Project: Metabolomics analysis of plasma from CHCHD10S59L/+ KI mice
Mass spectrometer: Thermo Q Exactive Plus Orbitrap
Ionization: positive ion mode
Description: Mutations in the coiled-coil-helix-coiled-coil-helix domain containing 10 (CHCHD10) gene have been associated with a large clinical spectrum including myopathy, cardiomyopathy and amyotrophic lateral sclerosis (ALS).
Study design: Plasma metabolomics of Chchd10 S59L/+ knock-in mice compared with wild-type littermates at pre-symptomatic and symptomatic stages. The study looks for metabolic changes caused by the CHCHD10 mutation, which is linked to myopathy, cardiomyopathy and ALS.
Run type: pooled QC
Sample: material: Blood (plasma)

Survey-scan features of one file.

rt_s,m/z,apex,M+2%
403,626.695,8.5e6,-
403,712.655,3.8e6,-
403,542.732,3.2e7,-
403,458.771,2.7e7,-
403,628.693,4.7e6,30
404,460.769,1.2e7,-
404,290.848,1.0e8,-
404,206.886,9.6e7,-
404,292.846,2.9e7,-
404,208.884,2.1e7,-
404,374.810,8.4e6,-
404,794.619,4.3e6,-
404,546.729,3.7e6,-
405,122.925,1.5e8,-
405,124.923,2.3e7,-
406,710.657,5.2e6,-
411,114.032,9.5e6,-
412,150.059,4.3e6,-
412,76.077,6.6e7,-
413,834.604,4.5e6,19
415,848.560,4.2e6,24
416,151.144,2.5e7,-
416,225.971,5.5e6,-
416,810.603,2.4e7,-
416,809.590,4.2e6,-
418,806.572,4.0e7,24
418,150.059,1.2e7,5
418,844.529,6.1e6,-
419,822.543,6.2e6,-
421,820.528,1.2e7,-
421,782.572,6.0e7,-
422,812.619,1.0e7,27
426,824.559,1.8e7,19
427,786.603,1.7e8,19
427,784.587,5.4e7,-
427,148.097,1.5e7,-
429,772.587,6.3e6,-
430,798.542,1.6e7,14
430,178.108,1.9e7,-
431,760.585,1.4e8,10
431,756.557,7.4e6,-
431,758.572,3.2e8,-
431,796.527,3.6e7,-
431,184.074,1.0e7,-
431,780.554,6.5e6,-
432,146.081,7.3e6,-
434,732.556,6.1e6,-
435,816.578,1.1e7,-
435,800.583,8.0e6,-
437,734.572,1.0e7,11
440,150.113,3.0e7,1
440,138.055,4.7e6,-
441,774.566,7.4e6,-
441,788.546,2.5e7,-
441,826.502,4.7e6,-
442,772.552,1.7e7,-
445,246.171,7.6e6,1
445,102.092,6.6e6,-
446,120.102,2.0e7,1
448,818.594,7.5e6,13
452,828.515,4.2e6,-
453,790.562,2.1e7,12
453,118.087,9.7e7,-
453,72.082,1.0e8,-
454,119.090,5.5e6,-
465,130.087,9.7e6,-
473,131.082,6.4e6,-
474,159.077,1.1e7,-
474,678.473,7.8e6,8
478,232.155,7.8e7,1
481,104.135,3.8e6,-
482,60.082,6.0e6,-
482,58.066,3.8e6,-
483,105.105,5.1e6,-
483,104.108,1.3e9,-
485,105.111,7.4e7,-
485,104.118,9.2e6,-
486,104.136,3.8e6,-
486,104.096,7.6e6,-
489,650.441,8.3e6,10
493,186.088,1.7e7,-
499,666.436,6.2e6,8
500,636.426,5.9e6,7
502,74.097,4.6e6,-
505,150.113,7.0e6,-
507,148.097,1.1e7,-
508,160.133,7.3e8,-
512,262.129,4.5e6,-
512,280.140,4.4e6,-
513,120.066,4.1e7,1
513,74.061,1.7e7,-
513,102.056,1.4e7,-
513,137.071,4.3e7,-
513,676.421,4.1e6,-
521,130.087,2.4e7,-
521,218.139,8.5e7,-
526,703.577,1.1e7,10
529,622.410,8.3e6,-
529,118.062,4.2e6,-
531,606.378,3.9e6,-
